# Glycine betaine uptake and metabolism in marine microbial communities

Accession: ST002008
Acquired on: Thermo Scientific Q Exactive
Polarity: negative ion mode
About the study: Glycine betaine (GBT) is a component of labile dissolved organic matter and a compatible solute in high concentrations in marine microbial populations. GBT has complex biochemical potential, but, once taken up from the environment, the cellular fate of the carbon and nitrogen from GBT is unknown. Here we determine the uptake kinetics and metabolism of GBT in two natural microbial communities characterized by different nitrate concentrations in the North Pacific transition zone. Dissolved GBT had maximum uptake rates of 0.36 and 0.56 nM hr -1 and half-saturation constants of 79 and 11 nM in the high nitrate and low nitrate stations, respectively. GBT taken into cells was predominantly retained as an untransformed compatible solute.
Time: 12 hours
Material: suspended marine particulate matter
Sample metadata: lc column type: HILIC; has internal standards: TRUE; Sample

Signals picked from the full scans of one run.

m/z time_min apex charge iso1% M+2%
328.4841 9.44 9.1e4 - - -
199.9696 9.44 7.1e4 - - -
358.9798 9.44 7.0e4 - - -
460.9926 9.44 6.5e4 - - -
127.9422 9.44 5.7e4 - - -
144.9689 9.46 1.9e5 - - -
108.9186 9.46 9.2e4 - - -
330.4813 9.46 8.3e4 - - -
202.0729 9.46 6.8e4 - - -
91.9654 9.46 6.2e4 - - -
161.0455 9.46 6.2e4 - - -
74.9389 9.47 3.5e5 - - -
329.4828 9.47 7.6e4 - - -
409.9860 9.47 6.4e4 - - -
216.0885 9.47 6.0e4 - - -
195.9755 9.49 5.8e5 - - -
142.9718 9.49 5.7e5 - - -
244.0825 9.49 5.5e5 1 13 -
197.9726 9.49 3.0e5 - - -
301.9826 9.49 1.4e5 - - -
303.9796 9.49 1.1e5 - - -
193.9784 9.50 4.6e5 - - -
128.8995 9.50 1.1e5 - - -
250.9762 9.50 1.0e5 - - -
356.9830 9.50 9.3e4 - - -
462.9896 9.50 8.9e4 - - -
464.9862 9.50 8.4e4 - - -
200.0935 9.50 6.8e4 - - -
146.0349 9.50 6.7e4 - - -
299.9855 9.50 6.6e4 - - -
126.9024 9.53 1.7e5 - - -
179.0342 9.53 6.5e4 - - -
60.9739 9.55 5.3e4 - - -
110.9248 9.56 2.9e5 - - -
148.8628 9.58 1.6e5 - - -
96.9762 9.58 1.2e5 - - -
184.0066 9.60 4.1e5 - - -
318.0609 9.60 6.0e4 - - -
144.8686 9.61 4.2e5 - - -
132.8667 9.63 7.7e5 - - -
60.9826 9.63 7.6e5 - - -
146.8657 9.63 4.6e5 - - -
167.0123 9.63 2.8e5 - - -
174.8603 9.63 6.6e4 - - -
232.9244 9.63 5.8e4 - - -
154.0169 9.64 1.0e6 - - -
134.8825 9.64 4.1e5 - - -
215.0117 9.64 2.1e5 - - -
96.9209 9.64 1.9e5 - - -
88.0027 9.64 1.9e5 - - -
152.8827 9.64 9.3e4 - - -
208.9342 9.66 3.6e5 - - -
197.8073 9.66 3.0e5 - - -
112.9219 9.66 2.9e5 - - -
195.8103 9.66 2.0e5 - - -
159.9045 9.66 2.0e5 - - -
108.9362 9.66 1.3e5 - - -
199.8044 9.66 1.2e5 - - -
215.0922 9.66 1.2e5 - - -
286.9119 9.66 1.1e5 - - -
137.8907 9.66 1.0e5 - - -
100.0028 9.66 9.6e4 - - -
207.9783 9.66 9.2e4 - - -
155.9101 9.67 1.1e6 - - -
157.9072 9.67 8.2e5 - - -
61.0267 9.67 2.2e5 - - -
210.9312 9.67 1.7e5 - - -
164.8386 9.67 1.6e5 - - -
168.8353 9.69 1.1e6 - - -
169.8331 9.69 9.4e5 - - -
136.8906 9.69 9.4e5 - - -
172.8292 9.69 9.0e5 - - -
167.8358 9.69 7.9e5 - - -
174.8278 9.69 3.0e5 - - -
135.8937 9.69 3.0e5 - - -
132.8990 9.69 1.5e5 - - -
68.0129 9.71 8.6e5 - - -
163.0616 9.71 8.5e5 - - -
148.0506 9.71 8.5e5 - - -
82.0398 9.71 8.3e5 - - -
136.0505 9.71 7.5e5 - - -
66.0085 9.71 7.2e5 - - -
111.0552 9.71 6.7e5 - - -
122.0348 9.71 6.3e5 - - -
131.0353 9.71 6.0e5 - - -
134.0349 9.71 5.8e5 - - -
171.0666 9.71 5.8e5 - - -
120.0555 9.71 5.7e5 - - -
110.0348 9.71 5.5e5 - - -
82.0286 9.71 5.4e5 - - -
133.0509 9.71 4.9e5 - - -
121.0508 9.71 4.8e5 - - -
159.0666 9.71 4.8e5 - - -
130.0399 9.71 4.7e5 - - -
150.0663 9.71 4.7e5 - - -
186.0779 9.71 4.7e5 - - -
95.0239 9.71 4.7e5 - - -
105.0446 9.71 4.6e5 - - -
81.0445 9.71 4.3e5 - - -
157.0510 9.71 4.2e5 - - -
123.0552 9.71 4.2e5 - - -
124.0505 9.71 4.0e5 - - -
99.0188 9.71 3.8e5 - - -
171.8304 9.71 3.8e5 - - -
147.0666 9.71 3.8e5 - - -
138.0661 9.71 3.7e5 - - -
118.0399 9.71 3.6e5 - - -
107.0239 9.71 3.6e5 - - -
116.9272 9.71 3.4e5 - - -
257.9390 9.71 3.3e5 - - -
175.0617 9.71 3.2e5 - - -
90.0085 9.71 2.7e5 - - -
146.0714 9.71 2.6e5 - - -
114.0184 9.71 2.6e5 - - -
346.8718 9.71 2.4e5 - - -
173.0822 9.71 2.4e5 - - -
189.0773 9.71 2.1e5 - - -
144.0557 9.71 2.0e5 - - -
74.0234 9.71 2.0e5 - - -
227.9177 9.71 1.9e5 - - -
187.0612 9.71 1.8e5 - - -
161.0454 9.71 1.7e5 - - -
117.0184 9.71 1.4e5 - - -
293.1759 9.72 1.1e5 - - -
60.8694 9.74 6.6e5 - - -
283.2642 9.74 4.0e5 - - -
114.0549 9.74 1.1e5 - - -
60.9567 9.75 3.1e5 - - -
80.9155 9.75 1.9e5 - - -
171.1382 9.75 1.7e5 - - -
129.0910 9.75 1.5e5 - - -
132.9832 9.75 1.1e5 - - -
60.9786 9.77 3.1e5 - - -
348.8697 9.79 2.1e5 - - -
63.9994 9.79 1.6e5 - - -
182.0311 9.79 9.9e4 - - -
115.0753 9.80 4.5e5 - - -
199.1697 9.80 9.9e4 - - -
145.0509 9.82 6.5e5 - - -
166.0534 9.82 6.2e5 - - -
72.0078 9.82 1.8e5 - - -
92.0493 9.82 1.2e5 - - -
87.0439 9.83 5.0e5 - - -
78.9176 9.83 1.7e5 - - -
101.0232 9.83 1.7e5 - - -
136.0321 9.83 1.4e5 - - -
107.0239 9.85 1.5e5 - - -
147.0666 9.85 1.3e5 - - -
60.9666 9.87 1.0e6 - - -
61.0268 9.87 2.9e5 - - -
122.0348 9.87 2.1e5 - - -
177.0773 9.87 1.4e5 - - -
275.0749 9.88 3.5e5 - - -
203.0920 9.88 3.3e5 - - -
143.1066 9.88 2.9e5 - - -
166.0362 9.88 1.3e5 - - -
141.0004 9.88 1.1e5 - - -
284.2682 9.88 9.5e4 - - -
87.0075 9.90 2.5e5 - - -
315.0550 9.90 1.4e5 - - -
291.0667 9.91 3.8e5 - - -
255.2329 9.93 4.7e5 - - -
316.0886 9.93 2.1e5 - - -
100.0392 9.93 1.1e5 - - -
123.9009 9.94 3.6e5 - - -
85.0283 9.94 3.4e5 - - -
125.8989 9.94 1.4e5 - - -
103.9978 9.94 1.2e5 - - -
60.9786 9.97 2.7e5 - - -
102.0548 9.97 1.2e5 - - -
65.0133 9.99 3.3e5 - - -
135.9441 9.99 1.5e5 - - -
89.0231 9.99 1.2e5 - - -
227.9133 10.00 2.2e5 - - -
71.0126 10.04 1.1e6 - - -
76.9901 10.04 1.4e5 - - -
60.9742 10.05 2.0e5 - - -
100.0028 10.07 1.0e5 - - -
60.8695 10.08 6.3e5 - - -
148.9609 10.08 1.3e5 - - -
96.9762 10.11 1.7e5 - - -
210.0590 10.11 1.2e5 - - -
180.9573 10.13 2.6e5 - - -
237.1241 10.13 2.2e5 - - -
414.1630 10.13 1.5e5 - - -
78.9176 10.13 1.4e5 - - -
173.0812 10.14 5.7e5 - - -
129.0910 10.14 1.8e5 - - -
222.9145 10.16 1.6e5 - - -
76.9901 10.16 1.1e5 - - -
132.0556 10.17 7.6e5 - - -
238.9484 10.17 1.3e5 - - -
187.0612 10.17 1.1e5 - - -
80.9639 10.19 1.1e6 - - -
60.8695 10.19 6.7e5 - - -
61.0096 10.19 1.7e5 - - -
245.0430 10.21 1.1e6 - - -
61.0174 10.21 4.8e5 - - -
215.0115 10.21 1.3e5 - - -
159.0666 10.22 2.9e5 - - -
246.9297 10.22 1.8e5 - - -
147.0665 10.22 1.6e5 - - -
60.8695 10.25 5.8e5 - - -
60.9737 10.25 1.9e5 - - -
101.0344 10.25 1.2e5 - - -
198.0779 10.26 1.2e5 - - -
75.9934 10.26 1.2e5 - - -
61.0008 10.28 1.1e6 - - -
61.0267 10.28 3.0e5 - - -
227.9154 10.28 2.1e5 - - -
91.0208 10.29 3.2e5 - - -
125.8988 10.29 1.4e5 - - -
117.0181 10.29 9.7e4 - - -
171.0666 10.31 4.3e5 - - -
118.0399 10.31 4.2e5 - - -
131.0352 10.31 3.9e5 - - -
130.0399 10.31 3.8e5 - - -
61.0031 10.31 3.5e5 - - -
90.0085 10.31 2.2e5 - - -
293.1758 10.31 1.3e5 - - -
60.9567 10.32 2.9e5 - - -
132.9833 10.32 1.4e5 - - -
164.0344 10.32 1.3e5 - - -
61.0166 10.34 1.0e6 - - -
60.8695 10.35 7.4e5 - - -
91.0290 10.37 8.7e5 - - -
145.0509 10.37 7.3e5 - - -
82.0398 10.37 6.2e5 - - -
92.0242 10.37 6.0e5 - - -
65.0133 10.37 5.7e5 - - -
136.0505 10.37 5.3e5 - - -
163.0616 10.37 5.0e5 - - -
120.0556 10.37 4.7e5 - - -
134.0349 10.37 4.7e5 - - -
148.0506 10.37 4.7e5 - - -
122.0348 10.37 4.5e5 - - -
68.0130 10.37 4.2e5 - - -
66.0085 10.37 3.9e5 - - -
111.0552 10.37 3.8e5 - - -
186.0779 10.37 3.7e5 - - -
123.0552 10.37 3.5e5 - - -
105.0446 10.37 3.4e5 - - -
124.0505 10.37 3.0e5 - - -
107.0239 10.37 3.0e5 - - -
133.0509 10.37 2.9e5 - - -
138.0662 10.37 2.5e5 - - -
110.0347 10.37 2.3e5 - - -
177.0773 10.37 2.1e5 - - -
126.0020 10.37 1.7e5 - - -
327.1198 10.37 1.6e5 - - -
157.0114 10.37 1.3e5 - - -
201.0768 10.37 1.1e5 - - -
128.0323 10.38 9.1e5 - - -
61.0044 10.38 1.9e5 - - -
116.9333 10.40 1.7e5 - - -
101.0232 10.40 1.4e5 - - -
61.0270 10.41 3.1e5 - - -
115.0389 10.41 2.1e5 - - -
60.9824 10.43 1.0e6 - - -
61.0358 10.43 3.7e5 - - -
134.8936 10.43 2.9e5 - - -
289.0695 10.43 2.6e5 - - -
346.8718 10.43 2.6e5 - - -
80.9156 10.43 1.6e5 - - -
199.1697 10.43 1.0e5 - - -
157.0510 10.44 3.0e5 - - -
217.0479 10.44 1.9e5 - - -
78.9176 10.44 1.6e5 - - -
181.0710 10.47 7.8e5 - - -
88.0027 10.47 1.6e5 - - -
227.9113 10.49 2.2e5 - - -
275.0749 10.49 1.8e5 - - -
100.0392 10.49 1.4e5 - - -
60.9568 10.50 2.7e5 - - -
130.0271 10.50 9.5e4 - - -
61.0166 10.55 1.0e6 - - -
60.9747 10.57 1.6e5 - - -
174.0764 10.58 7.7e5 - - -
337.9061 10.58 6.6e5 - - -
145.0509 10.60 8.6e5 - - -
133.0509 10.60 2.1e5 - - -
162.0664 10.60 1.9e5 - - -
205.1592 10.60 1.8e5 - - -
110.0347 10.60 1.7e5 - - -
125.0344 10.60 1.0e5 - - -
68.0129 10.63 3.7e5 - - -
61.0051 10.63 2.7e5 - - -
143.0339 10.64 1.2e5 - - -
60.9828 10.66 8.4e5 - - -
80.9155 10.66 1.9e5 - - -
87.0188 10.66 1.8e5 - - -
215.0737 10.66 1.6e5 - - -
97.0395 10.66 1.3e5 - - -
189.0763 10.67 4.4e5 - - -
85.0282 10.67 1.9e5 - - -
100.0028 10.67 1.1e5 - - -
148.9609 10.69 1.4e5 - - -
96.9836 10.69 1.1e5 - - -
116.9274 10.72 6.6e5 - - -
208.9342 10.72 2.6e5 - - -
210.9312 10.72 1.5e5 - - -
100.0392 10.72 1.1e5 - - -
76.9687 10.73 1.1e6 - - -
95.9789 10.73 6.1e5 - - -
96.9762 10.73 3.6e5 - - -
173.9567 10.73 3.2e5 - - -
232.9244 10.73 2.1e5 - - -
147.0289 10.73 1.3e5 - - -
194.9052 10.75 4.8e5 - - -
174.9538 10.75 2.5e5 - - -
102.0548 10.75 1.6e5 - - -
135.9441 10.75 1.3e5 - - -
164.0345 10.76 1.6e5 - - -
227.9084 10.78 1.7e5 - - -
103.9977 10.80 1.5e5 - - -
157.0115 10.80 1.1e5 - - -
404.5587 10.81 1.6e5 - - -
61.0083 10.81 1.4e5 - - -
145.0510 10.83 1.1e6 - - -
91.0289 10.83 1.1e6 - - -
68.0129 10.83 9.1e5 - - -
92.0241 10.83 7.9e5 - - -
122.0348 10.83 7.5e5 - - -
136.0505 10.83 7.0e5 - - -
134.0349 10.83 5.9e5 - - -
61.0173 10.83 5.2e5 - - -
99.0188 10.83 4.6e5 - - -
124.0504 10.83 4.1e5 - - -
110.0348 10.83 4.0e5 - - -
186.0778 10.83 3.9e5 - - -
147.0666 10.83 3.3e5 - - -
177.0774 10.83 2.9e5 - - -
173.0458 10.83 2.0e5 - - -
60.9733 10.83 1.7e5 - - -
89.0231 10.83 1.2e5 - - -
199.1697 10.84 1.2e5 - - -
346.8719 10.84 1.1e5 - - -
132.0556 10.86 1.1e6 - - -
134.9595 10.86 1.9e5 - - -
101.0596 10.87 3.3e5 - - -
100.0392 10.87 1.7e5 - - -
116.9333 10.87 1.3e5 - - -
101.0232 10.89 1.4e5 - - -
60.8695 10.90 6.7e5 - - -
140.9645 10.90 2.6e5 - - -
167.0226 10.90 2.0e5 - - -
339.9041 10.92 3.7e5 - - -
162.9592 10.92 1.6e5 - - -
129.0910 10.92 1.5e5 - - -
228.9316 10.92 1.3e5 - - -
131.0352 10.94 1.1e6 - - -
82.0286 10.94 1.1e6 - - -
163.0616 10.94 1.1e6 - - -
120.0556 10.94 1.0e6 - - -
134.0349 10.94 9.2e5 - - -
122.0347 10.94 9.1e5 - - -
130.0399 10.94 9.0e5 - - -
150.0663 10.94 8.6e5 - - -
105.0446 10.94 8.5e5 - - -
121.0507 10.94 8.3e5 - - -
95.0239 10.94 7.3e5 - - -
157.0510 10.94 7.3e5 - - -
159.0663 10.94 7.3e5 - - -
123.0552 10.94 6.9e5 - - -
81.0445 10.94 6.2e5 - - -
111.0552 10.94 6.2e5 - - -
118.0399 10.94 6.0e5 - - -
107.0239 10.94 5.7e5 - - -
175.0615 10.94 5.5e5 - - -
86.0235 10.94 5.2e5 - - -
162.0664 10.94 5.2e5 - - -
189.0774 10.94 4.8e5 - - -
97.0395 10.94 4.5e5 - - -
187.0612 10.94 3.1e5 - - -
114.0184 10.94 3.1e5 - - -
96.0079 10.94 2.2e5 - - -
203.0925 10.94 1.4e5 - - -
61.0166 10.95 9.9e5 - - -
238.9483 10.97 1.2e5 - - -
61.9983 10.98 2.0e5 - - -
132.9833 10.98 1.6e5 - - -
61.0041 11.00 3.4e5 - - -
227.9098 11.00 2.1e5 - - -
135.9440 11.00 1.3e5 - - -
122.0348 11.02 4.6e5 - - -
348.8697 11.02 1.6e5 - - -
60.9474 11.05 4.6e5 - - -
246.9297 11.05 1.8e5 - - -
61.0104 11.05 1.5e5 - - -
89.0232 11.05 1.2e5 - - -
180.9572 11.06 3.5e5 - - -
60.9736 11.06 1.8e5 - - -
61.9911 11.06 1.4e5 - - -
85.0283 11.08 1.2e5 - - -
256.2364 11.10 9.2e4 - - -
88.0391 11.13 1.6e5 - - -
96.9686 11.14 6.7e5 - - -
289.0542 11.14 1.6e5 - - -
61.0267 11.16 4.2e5 - - -
125.8989 11.17 8.6e4 - - -
